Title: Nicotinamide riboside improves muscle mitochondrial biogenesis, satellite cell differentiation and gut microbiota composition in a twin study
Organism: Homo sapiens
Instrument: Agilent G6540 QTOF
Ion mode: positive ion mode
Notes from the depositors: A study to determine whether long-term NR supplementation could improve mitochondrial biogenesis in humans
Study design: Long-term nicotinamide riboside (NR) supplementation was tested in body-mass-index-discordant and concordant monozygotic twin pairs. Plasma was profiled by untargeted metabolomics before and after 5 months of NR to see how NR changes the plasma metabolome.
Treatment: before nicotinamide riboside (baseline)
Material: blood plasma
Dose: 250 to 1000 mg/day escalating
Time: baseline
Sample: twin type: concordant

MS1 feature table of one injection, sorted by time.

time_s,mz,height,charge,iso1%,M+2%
100,703.566,4.6e2,-,-,-
100,710.210,4.4e2,-,-,-
100,679.506,3.9e2,-,-,-
101,59.072,4.6e2,-,-,-
101,428.337,9.4e2,-,-,-
101,488.312,8.6e2,-,-,-
101,195.149,6.7e2,-,-,-
101,469.397,5.7e2,-,-,-
101,338.147,4.0e2,-,-,-
102,125.107,2.1e3,-,-,-
102,143.118,2.0e3,-,-,-
102,777.692,1.0e3,-,-,-
102,119.089,5.3e2,-,-,-
102,372.274,5.2e2,-,-,-
102,144.120,4.1e2,-,-,-
102,319.287,4.0e2,-,-,-
102,163.043,3.9e2,-,-,-
103,245.150,1.9e3,-,-,-
103,560.333,1.0e3,-,-,-
103,154.074,6.4e2,-,-,-
103,336.314,1.0e3,-,-,-
103,267.131,9.5e2,-,-,-
103,132.065,8.5e2,-,-,-
103,486.295,7.3e2,-,-,-
103,316.321,6.4e2,-,-,-
103,679.513,6.2e2,-,-,-
104,548.276,1.2e3,1,43,-
104,130.097,5.2e2,-,-,-
104,237.232,4.9e2,-,-,-
104,515.412,3.9e2,-,-,-
104,485.359,1.0e3,-,-,-
104,229.198,7.1e2,-,-,-
104,562.350,5.6e2,-,-,-
104,147.983,5.3e2,-,-,-
104,452.311,4.3e2,-,-,-
104,459.247,4.1e2,-,-,-
104,131.118,4.0e2,-,-,-
105,171.150,5.7e2,-,-,-
105,484.409,5.3e2,-,-,-
106,276.196,1.0e3,-,-,-
